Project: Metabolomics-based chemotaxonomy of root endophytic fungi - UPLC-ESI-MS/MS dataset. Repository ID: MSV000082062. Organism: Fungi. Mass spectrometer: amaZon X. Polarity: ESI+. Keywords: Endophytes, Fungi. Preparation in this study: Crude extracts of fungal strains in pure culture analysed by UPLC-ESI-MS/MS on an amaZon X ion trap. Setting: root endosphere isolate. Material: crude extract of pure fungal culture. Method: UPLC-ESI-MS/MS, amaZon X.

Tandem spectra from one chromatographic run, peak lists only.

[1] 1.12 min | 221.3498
# m/z;Relative
111.0717;1.000
126.9595;0.094
134.9281;0.082
137.1436;0.329
154.9582;0.037
163.0032;0.255
164.9992;0.135
172.9279;0.087
179.1429;0.106
180.9908;0.344
191.0175;0.313
193.0584;0.519
202.0209;0.442
202.9225;0.196
203.2167;0.094

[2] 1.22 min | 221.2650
# m/z;Relative
111.1008;0.923
130.9592;0.330
135.1072;0.172
137.0664;0.657
147.0843;1.000
149.1156;0.410
162.9858;0.056
164.9282;0.904
175.1750;0.578
177.0217;0.257
178.9593;0.450
188.8662;0.350
191.0180;0.066
193.0821;0.858
201.1468;0.857
201.8654;0.319
202.0912;0.343
202.8032;0.417

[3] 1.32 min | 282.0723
# m/z;Relative
111.0483;0.048
121.1290;0.164
123.1073;0.052
128.1352;0.038
129.0194;0.026
135.1230;0.073
138.0146;0.048
139.0373;0.027
149.0487;0.042
150.0420;0.033
153.0388;0.079
163.1449;0.068
165.0545;0.068
167.0479;0.058
176.9299;0.046
177.1346;0.038
180.0448;1.000
180.9719;0.070
181.9409;0.166
183.1387;0.032
184.1502;0.052
185.9131;0.026
191.2020;0.028
192.0822;0.039
224.1396;0.033
236.7601;0.031
245.1420;0.119
247.1817;0.358
248.0930;0.064
248.2598;0.041
252.0115;0.064
259.9080;0.034
262.1386;0.051
263.0702;0.190
263.2675;0.068
265.2064;0.370

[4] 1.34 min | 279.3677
# m/z;Relative
109.1376;0.083
121.9906;0.083
127.1152;0.042
132.0845;0.040
135.8964;0.045
148.9628;0.135
150.0817;0.066
152.9470;0.057
154.1399;0.085
154.9101;0.085
161.1798;0.057
163.1644;0.134
165.1156;0.071
166.2083;0.083
173.0726;0.113
178.0529;0.048
180.0479;1.000
182.0531;0.191
190.0837;0.052
190.8652;0.045
194.8197;0.080
208.0475;0.204
209.0820;0.113
220.0411;0.046
231.0844;0.059
233.1371;0.066
241.1780;0.062
242.1159;0.049
243.1209;0.154
245.2434;0.129
250.8967;0.085
252.0223;0.057
259.8989;0.135
261.0272;0.244
262.1708;0.114
263.2806;0.218

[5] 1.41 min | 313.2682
# m/z;Relative
109.0841;0.368
123.0952;0.583
135.0530;0.331
137.0050;0.281
155.9134;0.107
173.1157;0.127
187.1782;0.395
191.1467;0.289
197.9285;0.127
199.9550;0.749
206.0219;0.117
207.0172;0.118
212.0436;0.605
217.0839;0.129
223.9909;0.156
225.1783;0.136
227.1027;0.312
228.0641;0.151
239.0684;0.183
249.2397;0.152
249.9903;0.181
256.0011;1.000
257.0287;0.248
265.9281;0.115
268.2404;0.105
269.2720;0.272
276.9698;0.275
282.0220;0.117
293.1433;0.189
293.9915;0.176
294.1534;0.116
295.0594;0.561
296.3564;0.502
297.0289;0.167
297.2081;0.258
310.7090;0.218

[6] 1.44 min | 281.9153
# m/z;Relative
100.1270;0.047
109.1309;0.074
111.1360;0.040
125.1349;0.065
128.1172;0.033
135.1641;0.081
142.1105;0.039
147.0795;0.045
148.0107;0.040
149.1342;0.094
151.1109;0.099
153.0247;0.092
163.1660;0.072
165.0881;0.050
171.0784;0.046
177.1802;0.059
179.2257;0.066
180.0259;1.000
181.0330;0.093
181.9934;0.063
184.1226;0.057
191.0495;0.047
192.0865;0.032
198.2115;0.045
207.0165;0.069
237.0153;0.037
245.2184;0.077
247.2046;0.588
248.0398;0.032
252.0150;0.041
253.0575;0.049
255.8851;0.032
263.1522;0.171
263.9316;0.057
265.1683;0.524
266.0800;0.041

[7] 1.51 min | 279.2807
# m/z;Relative
137.1581;0.101
145.1113;0.133
149.1567;0.223
150.0367;0.139
152.9627;0.144
159.0751;0.088
161.9594;0.144
163.1906;0.151
165.0991;0.082
177.1400;0.182
177.9967;0.086
180.0104;1.000
183.9989;0.079
184.8656;0.081
189.0531;0.084
192.9908;0.116
200.2093;0.083
201.0959;0.082
205.1164;0.097
207.0439;0.159
208.0129;0.197
209.0320;0.106
217.0056;0.143
225.0930;0.082
231.0952;0.159
231.9593;0.090
237.0499;0.116
238.1448;0.074
244.1436;0.209
245.0338;0.185
245.2801;0.143
248.8969;0.089
259.2187;0.075
261.0726;0.122
261.2886;0.080
262.2405;0.224

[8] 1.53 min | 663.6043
# m/z;Relative
253.0530;0.036
264.8032;0.029
335.1473;0.053
336.0913;0.027
391.0426;0.031
449.2964;0.031
475.9220;0.041
495.2129;0.312
495.3515;0.032
496.2192;0.267
497.2224;0.036
546.7185;0.026
549.0808;0.042
551.2433;0.796
552.1752;0.389
552.4675;0.070
553.3333;0.053
555.0790;0.057
559.0437;0.034
569.0847;0.037
578.8357;0.034
599.8639;0.035
600.1787;0.045
602.5901;0.032
604.1108;0.030
607.2524;1.000
607.5171;0.087
607.7771;0.044
608.2908;0.382
609.3942;0.037
615.8312;0.033
626.8419;0.044
628.0110;0.076
643.9388;0.035
644.9103;0.045
645.8124;0.029

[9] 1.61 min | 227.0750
# m/z;Relative
102.0828;0.076
111.1370;0.029
113.9906;0.217
121.0843;0.060
135.9916;0.066
138.9896;0.047
148.1469;0.065
161.0844;0.092
162.9906;0.203
165.1156;0.123
167.0298;0.079
169.0241;1.000
179.1418;0.099
179.9589;0.098
182.9942;0.202
183.1877;0.047
189.0444;0.157
190.8815;0.089
191.0874;0.170
192.2072;0.038
194.0844;0.081
207.0128;0.621
207.1951;0.058
208.0513;0.268
209.0043;0.535
224.7714;0.039
225.0155;0.131

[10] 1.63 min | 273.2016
# m/z;Relative
107.0281;0.050
109.0462;0.555
111.0817;0.148
121.1478;0.057
123.0726;0.091
125.0579;0.046
127.0304;0.043
127.9222;0.043
135.0652;0.128
137.0096;0.068
139.9523;0.053
142.8415;0.042
144.0246;0.128
148.9407;0.069
149.9910;0.048
150.9625;0.102
152.8078;0.107
153.0126;0.236
158.1156;0.047
164.8364;0.063
165.0506;0.090
167.0211;0.641
170.9160;0.060
175.0480;0.098
185.0536;0.044
193.0742;0.073
211.0548;0.161
212.0758;0.047
215.0046;0.086
226.9655;0.051
228.9991;1.000
230.0179;0.052
253.1144;0.091
255.0280;0.285
256.0787;0.080
257.0539;0.075

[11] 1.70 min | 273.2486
# m/z;Relative
105.0432;0.032
109.0221;0.270
111.1004;0.119
121.0723;0.032
122.9689;0.108
124.9952;0.113
127.1198;0.079
133.0653;0.024
137.0978;0.045
139.0514;0.045
141.1365;0.042
143.1156;0.030
143.9731;0.030
147.0188;0.034
148.9926;0.113
151.0184;0.180
151.1380;0.029
153.0336;0.378
154.0259;0.029
165.1631;0.033
167.0342;0.584
175.0177;0.027
193.0201;0.066
195.0039;0.032
201.0532;0.027
208.9767;0.130
210.9936;0.123
214.9903;0.029
218.0843;0.027
226.1008;0.041
228.9821;1.000
229.9418;0.079
235.0277;0.053
245.9902;0.025
253.1205;0.050
255.0497;0.258

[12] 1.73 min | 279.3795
# m/z;Relative
119.9599;0.108
121.1311;0.246
122.9689;0.170
132.9922;0.181
135.0665;0.220
145.0414;0.187
149.0575;0.286
151.0574;0.163
152.9210;0.134
161.1136;0.145
166.9324;0.200
173.0353;0.224
176.0195;0.112
176.9983;0.302
179.1130;0.256
180.0217;1.000
182.0981;0.360
191.1055;0.108
193.1503;0.205
194.8491;0.295
208.0718;0.693
220.9776;0.417
222.0087;0.117
234.8968;0.142
243.0284;0.133
243.2159;0.170
244.9781;0.271
245.1883;0.213
260.8497;0.254
261.1226;0.154
261.9797;0.406
262.7144;0.149
263.1777;0.393
275.0218;0.123
276.8851;0.147
277.8032;0.188

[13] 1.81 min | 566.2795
# m/z;Relative
380.9866;0.070
443.0244;0.072
444.0289;0.045
445.9572;0.061
446.9290;0.091
447.8998;0.052
449.9152;0.107
450.9596;0.772
452.0432;0.108
452.9951;0.085
463.0340;0.056
474.9879;0.252
475.9293;0.072
477.0626;0.051
485.9513;0.327
486.9890;0.240
489.9877;0.229
490.9778;1.000
491.9669;0.190
493.0375;0.084
503.0698;0.127
505.0037;0.708
505.9807;0.200
507.9770;0.602
508.9663;0.282
514.9210;0.350
515.0949;0.109
515.9352;0.105
521.0225;0.051
530.0037;0.289
530.9844;0.095
532.9572;0.075
546.9578;0.116
547.9862;0.701
549.0204;0.281
550.0223;0.084

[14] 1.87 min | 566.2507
# m/z;Relative
443.0166;0.054
446.0161;0.075
446.9888;0.084
447.9892;0.050
449.9098;0.068
450.9853;0.706
452.0372;0.137
465.7212;0.044
468.8819;0.052
470.8704;0.051
474.9831;0.299
475.9652;0.082
485.9947;0.363
487.0058;0.220
487.9929;0.065
489.9550;0.308
490.9851;1.000
492.0078;0.164
503.0152;0.172
504.0186;0.083
505.0176;0.956
505.9492;0.175
506.9550;0.046
507.9836;0.501
508.9754;0.224
510.0632;0.067
514.9716;0.236
516.0253;0.071
523.1014;0.041
529.9561;0.209
530.9957;0.135
532.8347;0.042
547.0042;0.083
547.9926;0.618
548.9829;0.314
550.0037;0.040

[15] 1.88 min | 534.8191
# m/z;Relative
277.0265;1.000
278.0150;0.127
279.0190;0.988
280.0241;0.077
479.0072;0.114

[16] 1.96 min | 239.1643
# m/z;Relative
137.1383;0.028
165.0658;0.464
179.0245;0.611
193.0599;0.628
195.0164;0.448
219.0834;0.022
221.0271;1.000

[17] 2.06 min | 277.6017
# m/z;Relative
230.9424;0.030
232.9889;1.000
233.9903;0.072
241.1469;0.057
245.1785;0.096
257.1469;0.128
258.9382;0.059
260.0519;0.022
261.2404;0.063
274.9274;0.022

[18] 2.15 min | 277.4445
# m/z;Relative
116.0837;0.105
143.9593;0.033
173.1468;0.029
181.0531;0.021
218.2405;0.036
218.9583;0.033
227.1134;0.021
232.9744;1.000
234.0046;0.056
236.1160;0.032
241.0215;0.038
258.8676;0.096
268.7403;0.044

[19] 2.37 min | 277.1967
# m/z;Relative
146.9837;0.033
180.9591;0.060
207.0841;0.026
211.0531;0.040
217.0845;0.050
219.0840;0.041
228.9904;0.125
232.9485;1.000
234.0838;0.060
244.9259;0.024
248.9908;0.070
255.1764;0.043
257.1157;0.052
257.9281;0.075
259.0122;0.096
260.1025;0.099
261.0058;0.189

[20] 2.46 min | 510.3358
# m/z;Relative
237.9164;0.107
263.9723;0.093
264.9333;0.093
282.0020;0.198
282.9931;0.099
295.9554;0.085
305.9385;0.099
307.0424;0.078
321.0698;0.076
323.0706;0.215
323.9875;0.101
337.9686;0.116
338.9966;0.324
339.9724;0.081
341.9537;0.162
345.0463;0.124
362.0398;0.151
365.0331;0.196
365.9708;0.089
379.0209;0.095
379.9722;1.000
381.0084;0.469
381.9462;0.165
390.9355;0.170
392.0221;0.159
405.9540;0.275
406.9383;0.155
409.0294;0.400
410.0125;0.082
424.0161;0.448
425.0239;0.663
429.9963;0.079
448.0236;0.130
464.0450;0.209
465.9888;0.167
491.9555;0.417

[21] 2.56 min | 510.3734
# m/z;Relative
215.9473;0.119
263.9606;0.257
265.9696;0.236
281.9594;0.164
282.9684;0.186
299.9572;0.103
301.0206;0.130
303.9788;0.140
323.0214;0.255
323.9749;0.167
337.9845;0.154
338.9855;0.534
341.9673;0.263
342.9566;0.124
344.9761;0.150
347.9863;0.109
363.0640;0.143
364.9918;0.205
380.0123;1.000
381.0219;0.808
381.9123;0.146
391.0200;0.110
392.0564;0.114
405.9622;0.424
406.9818;0.229
407.9347;0.363
409.0337;0.705
410.0701;0.129
423.9408;0.668
425.0080;0.770
425.9907;0.130
464.0432;0.250
464.9948;0.125
466.0001;0.167
492.0055;0.747
492.9223;0.149

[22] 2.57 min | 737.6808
# m/z;Relative
263.9702;0.020
337.8796;0.036
364.9201;0.020
379.9855;0.088
391.0170;0.025
405.9854;0.045
409.0138;0.056
424.0963;0.033
464.0220;0.027
465.9551;0.040
491.9821;0.106
508.0274;0.102
509.3364;0.043
509.9903;1.000
511.0384;0.038

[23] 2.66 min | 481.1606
# m/z;Relative
184.9942;0.128
199.0198;0.059
213.0576;0.066
224.9711;0.068
227.0455;0.131
251.0239;0.234
252.0239;0.245
252.9833;0.199
282.9965;0.098
291.0078;0.129
293.0303;0.099
307.0647;0.091
309.0126;0.082
317.0648;0.068
324.8937;0.072
327.0374;0.684
328.0751;0.101
329.0416;0.072
333.0093;0.180
339.1069;0.185
351.0901;0.145
361.0754;0.065
367.0872;0.171
369.0702;0.089
377.0718;0.184
379.0320;0.082
391.1099;0.099
393.0215;0.063
395.0501;1.000
396.0333;0.185
412.9955;0.141
419.0149;0.083
435.1116;0.062
437.0340;0.304
438.0550;0.070
463.1050;0.137

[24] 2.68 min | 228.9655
# m/z;Relative
107.0483;0.023
109.0829;0.238
111.0619;0.176
119.0868;0.030
121.0551;0.136
123.0545;0.029
125.0611;0.614
126.0534;0.020
127.0798;0.110
129.0404;0.566
131.0625;0.041
135.0440;0.080
137.1106;0.241
139.0788;0.101
141.0595;0.070
143.0549;0.036
147.0520;0.378
149.0270;0.353
149.9945;0.024
151.0695;0.148
153.0200;0.260
165.0707;0.243
167.0328;0.981
168.9609;0.036
171.0357;0.317
175.0656;0.073
183.0627;0.084
185.0657;0.264
186.0513;0.022
193.0167;0.213
209.0199;0.060
211.0240;1.000
212.0122;0.028

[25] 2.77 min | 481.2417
# m/z;Relative
172.9243;0.165
185.0113;0.297
212.9759;0.112
226.9812;0.136
240.9858;0.138
245.0028;0.104
251.0374;0.190
252.0283;0.439
252.9323;0.159
261.0657;0.117
276.9324;0.098
306.9151;0.094
308.9752;0.092
313.1002;0.130
319.3788;0.091
327.0875;0.773
335.0280;0.113
348.9749;0.169
357.0775;0.112
377.1006;0.173
379.1537;0.104
392.8791;0.091
393.9401;0.114
395.0550;1.000
395.9422;0.113
407.0158;0.092
414.1519;0.115
417.0224;0.106
419.1373;0.236
421.0435;0.148
423.1943;0.106
435.1083;0.209
437.0708;0.237
462.0517;0.096
463.1237;0.251
464.0625;0.186

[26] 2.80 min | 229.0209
# m/z;Relative
109.0824;0.263
111.0636;0.109
119.0862;0.053
121.0817;0.079
123.1309;0.047
125.0700;0.323
127.0877;0.095
129.0233;0.455
135.0202;0.070
137.0661;0.199
139.0136;0.077
141.0299;0.071
143.0228;0.036
147.0363;0.297
149.0584;0.285
151.0041;0.113
153.0114;0.264
154.0836;0.021
165.0519;0.199
167.0094;1.000
168.1695;0.020
170.9905;0.200
175.0176;0.074
181.0396;0.024
183.0490;0.151
185.0419;0.230
193.0326;0.139
206.9908;0.028
209.0628;0.220
210.0709;0.023
211.0265;0.774

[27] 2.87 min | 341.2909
# m/z;Relative
109.0222;0.145
121.1136;0.226
204.1781;0.087
206.9905;0.075
232.1779;0.077
237.1468;0.108
239.1503;0.095
242.0048;0.098
246.7727;0.115
247.1344;0.135
255.1782;0.112
259.0175;0.103
261.0627;0.653
261.9591;0.077
263.9008;0.170
266.1127;0.151
282.2939;0.201
282.9619;1.000
283.8122;0.139
283.9904;0.119
291.1580;0.143
294.1611;0.278
297.0032;0.198
300.1677;0.155
300.8389;0.131
304.9254;0.118
316.9147;0.104
318.1852;0.199
321.2723;0.148
322.1281;0.367
323.0270;0.337
323.9798;0.218
325.0046;0.155
325.7725;0.122
328.0576;0.147
328.8126;0.186

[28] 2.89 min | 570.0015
# m/z;Relative
267.0934;0.062
331.8655;0.069
340.9206;0.057
351.9467;0.053
406.7842;0.055
414.9998;0.052
425.8961;0.056
444.9280;0.051
450.9811;0.080
457.0412;0.145
457.9446;0.119
461.7750;0.077
464.0169;0.064
484.8958;0.064
489.5844;0.066
491.8642;0.101
506.8358;0.117
508.6611;0.068
509.0318;0.113
509.4441;0.091
509.9934;1.000
511.0294;0.308
512.9672;0.116
513.1390;0.134
515.9965;0.067
523.0540;0.052
531.9574;0.055
533.0499;0.117
533.9868;0.095
534.9318;0.059
539.0225;0.066
550.8989;0.134
551.4902;0.079
552.7766;0.052
552.9766;0.076
554.1566;0.083

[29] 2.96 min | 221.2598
# m/z;Relative
109.0509;0.056
138.0219;0.269
145.9903;0.328
150.9231;0.041
159.0219;0.162
161.1119;0.156
165.0526;0.095
170.9277;0.173
174.1465;0.157
175.1163;0.081
176.0216;0.095
176.9275;0.097
177.1176;0.266
178.9599;0.315
190.9905;0.624
193.0507;0.050
201.0446;0.447
201.9495;0.602
202.1953;0.303
203.1403;1.000
204.1108;0.026
204.8342;0.219
208.8658;0.265
218.0849;0.132

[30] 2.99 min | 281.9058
# m/z;Relative
111.0885;0.050
120.0526;0.037
121.1103;0.049
123.0875;0.061
125.1021;0.075
128.0340;0.054
135.1151;0.100
142.0064;0.047
146.9854;0.069
148.0557;0.083
149.1163;0.096
153.0994;0.067
156.1450;0.039
163.1783;0.077
177.1733;0.054
180.0375;1.000
181.0680;0.093
182.0701;0.099
183.9503;0.054
187.9722;0.037
191.1399;0.061
209.1744;0.038
217.1898;0.039
221.0153;0.099
230.1078;0.070
235.9793;0.040
239.0518;0.061
245.1996;0.054
247.1780;0.531
248.1830;0.129
252.1551;0.049
253.0974;0.049
262.1305;0.089
263.1368;0.209
263.9998;0.037
265.2405;0.474

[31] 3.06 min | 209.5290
# m/z;Relative
107.1196;0.049
121.0512;0.038
132.9907;0.050
135.0451;0.254
145.0977;0.146
147.0408;0.083
149.0591;1.000
163.0685;0.284
165.0685;0.046
167.0826;0.138
173.1548;0.034
173.9594;0.028
181.1202;0.079
191.0348;0.563
192.1474;0.029
194.8657;0.027

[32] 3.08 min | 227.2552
# m/z;Relative
109.0246;0.057
137.0846;0.044
138.9281;0.049
140.8916;0.032
143.1713;0.022
149.1098;0.034
151.0235;0.108
165.0828;0.039
167.0605;0.250
168.9056;0.070
169.0934;0.036
183.0107;0.164
185.1314;0.043
191.1282;0.077
207.0224;0.102
207.1741;0.041
208.1157;0.028
209.0793;1.000
209.8970;0.025
224.9409;0.076

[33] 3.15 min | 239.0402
# m/z;Relative
111.0533;0.190
113.0634;0.076
118.0191;0.164
121.0747;0.094
123.0857;0.121
129.0772;0.166
133.0465;0.112
135.0386;0.105
137.0372;0.111
146.9359;0.050
149.0296;0.212
150.0029;0.106
150.9905;0.218
155.0616;0.111
159.1467;0.123
163.0988;0.080
164.9935;0.478
166.1745;0.040
166.8864;0.155
174.9963;0.097
177.0174;0.714
179.0775;0.148
181.0168;0.055
183.0865;0.091
183.9301;0.088
185.9280;0.072
191.0463;0.147
193.0531;0.541
194.9983;0.439
202.9927;0.158
207.0032;0.061
208.9692;0.088
211.0703;0.041
219.0367;0.179
221.0210;1.000
237.1791;0.051

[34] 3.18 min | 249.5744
# m/z;Relative
111.1420;0.393
113.8966;0.158
122.1100;0.074
135.1464;0.416
135.9850;0.079
138.9907;0.243
171.1143;0.108
180.0845;0.246
181.0153;0.299
187.0214;0.261
188.9907;0.407
192.8966;0.504
202.9590;0.160
205.0208;0.141
206.0514;0.292
206.2037;0.357
207.0219;0.156
212.8342;0.647
225.8656;0.365
226.7720;0.207
227.1187;0.333
229.9903;0.630
230.9645;1.000
231.2300;0.447
231.9593;0.558
232.2552;0.162
237.9900;0.281
239.0517;0.106

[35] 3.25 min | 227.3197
# m/z;Relative
111.0845;0.022
129.1139;0.028
139.1165;0.056
141.0139;0.032
149.0220;0.056
152.9719;0.068
163.0145;0.076
164.9739;0.035
167.0725;0.101
179.0322;0.047
181.1887;0.022
183.1301;0.143
184.1467;0.044
191.0660;0.281
207.0000;0.056
209.0506;1.000
224.9281;0.030

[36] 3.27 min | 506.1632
# m/z;Relative
249.0462;0.287
251.0592;0.094
274.9189;0.073
279.0880;0.325
315.8582;0.091
332.0037;0.076
333.9307;0.182
360.9955;0.075
378.0182;0.101
400.9626;0.097
401.1560;0.075
404.0287;0.106
406.0088;0.129
418.9699;0.466
419.9575;0.424
421.0309;0.083
421.9519;0.084
429.9529;0.108
431.0177;0.101
434.0481;0.083
435.0148;0.099
441.9657;0.080
444.9456;0.136
445.9498;0.199
447.0768;0.112
448.0018;0.538
449.0124;0.423
460.0128;0.089
460.8996;0.111
462.0164;0.229
462.9924;0.141
470.0073;0.076
488.0052;1.000
489.0060;0.371
489.2789;0.086
490.0295;0.126

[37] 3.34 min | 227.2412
# m/z;Relative
108.9901;0.037
110.8996;0.046
113.1441;0.088
119.0238;0.094
121.0615;0.075
121.9586;0.029
139.1004;0.123
145.0829;0.021
147.0845;0.029
149.0920;0.133
153.0279;0.065
155.0521;0.090
164.9957;0.361
166.0218;0.041
167.0670;0.050
167.9909;0.031
169.2087;0.025
172.9267;0.029
179.1485;0.059
181.0588;0.370
182.9259;0.200
184.9906;0.065
190.9147;0.185
193.0847;0.051
197.0375;0.086
198.0216;0.060
205.8654;0.027
207.0266;0.323
207.9531;0.107
209.0550;1.000
209.8335;0.040
211.0219;0.059
225.0495;0.082

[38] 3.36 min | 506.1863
# m/z;Relative
230.9546;0.390
237.0957;0.360
249.0614;0.669
261.9653;0.305
275.0084;1.000
275.2178;0.291
277.0523;0.828
279.0218;0.854
279.9930;0.288
280.9406;0.484
301.9283;0.362
361.0449;0.272
374.0980;0.308
374.9027;0.341
394.1781;0.261
402.4923;0.353
418.8826;0.500
419.9542;0.363
420.9798;0.348
445.0059;0.378
447.9319;0.386
449.0945;0.459
460.9736;0.498
461.9837;0.483
463.1568;0.540
463.9040;0.264
471.0962;0.391
485.0230;0.283
486.2413;0.611
486.8258;0.266
487.0845;0.598
488.8277;0.568
489.0867;0.961
489.4355;0.374
489.9328;0.306
495.5923;0.284

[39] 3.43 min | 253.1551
# m/z;Relative
131.1423;0.028
190.0125;0.032
190.9528;0.334
191.2062;0.037
196.9443;0.043
205.0271;0.041
205.9764;0.031
207.0353;0.035
209.0172;1.000
209.8446;0.027
209.9942;0.021
211.0278;0.067
218.0345;0.036
221.0258;0.024
232.9981;0.107
233.9820;0.038
235.0187;0.136
235.1546;0.040

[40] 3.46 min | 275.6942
# m/z;Relative
106.9985;0.099
113.9596;0.334
124.8674;0.085
133.9272;0.086
134.1200;0.123
143.9279;0.522
145.0206;0.086
149.9272;0.106
156.1155;0.188
162.8956;0.081
168.1733;0.037
185.0448;0.529
188.1156;0.182
190.9591;0.144
196.8028;0.104
202.1804;0.116
207.2083;0.094
207.9892;0.083
212.1460;0.060
214.1468;0.141
228.9906;0.298
229.2829;0.114
230.9629;0.624
234.2089;0.184
238.1466;0.205
246.9610;0.651
252.7713;0.094
255.9966;0.765
256.9315;0.383
257.1254;1.000
258.1397;0.532
258.9595;0.516
259.1629;0.075
273.0846;0.091
